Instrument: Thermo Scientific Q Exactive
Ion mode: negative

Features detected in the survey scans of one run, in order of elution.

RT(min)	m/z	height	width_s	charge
9.70	144.111	9.8e4	273	-
9.70	121.944	5.6e4	10	-
9.70	127.041	4.6e4	8	-
9.70	370.080	4.0e4	11	-
9.70	192.088	3.7e4	13	-
9.72	131.042	3.3e5	17	-
9.72	138.988	8.9e4	15	-
9.72	114.936	5.0e4	14	-
9.72	89.926	4.4e4	13	-
9.72	157.070	4.1e4	61	-
9.77	99.047	5.6e4	110	-
9.77	294.904	4.7e4	44	-
9.77	335.999	4.6e4	11	-
9.77	112.999	4.5e4	49	-
9.77	102.056	4.3e4	51	-
9.79	162.960	2.5e5	71	-
9.79	145.051	6.9e4	71	-
9.79	80.917	4.0e4	15	-
9.81	246.981	1.6e5	74	-
9.81	158.939	7.0e4	16	-
9.81	196.025	4.4e4	7	-
9.81	145.971	3.5e4	40	-
9.84	141.070	1.7e5	40	-
9.84	143.991	1.1e5	61	-
9.84	202.029	6.4e4	30	-
9.84	240.964	4.5e4	34	-
9.84	217.105	4.0e4	24	-
9.84	352.946	3.6e4	33	-
9.86	141.071	1.6e5	7	-
9.86	133.050	1.4e5	28	-
9.86	328.985	5.4e4	13	-
9.86	207.945	4.6e4	27	-
9.89	299.006	8.7e4	31	-
9.89	301.121	6.8e4	11	-
9.89	235.974	6.7e4	34	-
9.89	114.936	3.9e4	11	-
9.89	334.896	3.7e4	11	-
9.89	220.945	3.6e4	36	-
9.91	234.976	3.7e5	37	1
9.91	147.986	2.2e5	11	-
